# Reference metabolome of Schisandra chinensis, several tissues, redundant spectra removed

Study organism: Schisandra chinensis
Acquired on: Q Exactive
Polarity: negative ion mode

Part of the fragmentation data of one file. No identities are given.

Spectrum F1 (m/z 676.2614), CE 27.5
mz_array = [61.9883]
intensity_array = [100.0]

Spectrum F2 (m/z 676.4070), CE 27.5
mz_array = [471.3484, 61.9884, 472.3535, 121.0296, 59.0138, 78.9589, 164.8368, 471.2858, 162.8390, 488.1924, 84.0089, 633.3964]
intensity_array = [100.0, 25.5, 23.7, 12.5, 9.9, 8.9, 8.4, 7.6, 5.3, 4.7, 4.6, 4.5]

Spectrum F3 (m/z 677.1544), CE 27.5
mz_array = [116.9287, 99.9259, 117.9288]
intensity_array = [100.0, 10.1, 5.3]

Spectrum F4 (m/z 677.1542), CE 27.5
mz_array = [116.9287, 99.9259, 117.9288]
intensity_array = [100.0, 10.2, 5.1]

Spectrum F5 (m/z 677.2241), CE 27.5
mz_array = [59.0138, 99.0453, 121.0296]
intensity_array = [100.0, 6.7, 6.4]

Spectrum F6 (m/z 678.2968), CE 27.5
mz_array = [678.2906, 78.9591, 205.1594, 73.9180, 348.3034, 51.9516, 186.0966, 66.9405]
intensity_array = [100.0, 74.2, 30.3, 18.8, 17.3, 16.8, 16.1, 15.6]

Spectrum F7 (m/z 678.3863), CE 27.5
mz_array = [61.9883]
intensity_array = [100.0]

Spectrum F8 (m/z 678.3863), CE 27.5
mz_array = [61.9884]
intensity_array = [100.0]

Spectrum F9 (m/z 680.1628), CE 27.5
mz_array = [186.8846, 187.8613, 69.0094, 496.0054, 313.2702, 142.8940, 181.9099, 542.5274, 121.8786, 252.1657, 593.8463, 213.8362, 54.9646]
intensity_array = [100.0, 85.6, 68.4, 62.3, 60.0, 57.2, 55.8, 55.8, 54.9, 54.4, 50.7, 49.3, 48.8]

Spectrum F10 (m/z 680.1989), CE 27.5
mz_array = [61.9883, 69.0601]
intensity_array = [100.0, 4.3]

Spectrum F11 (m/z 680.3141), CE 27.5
mz_array = [61.9883]
intensity_array = [100.0]

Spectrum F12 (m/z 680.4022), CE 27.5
mz_array = [61.9883]
intensity_array = [100.0]
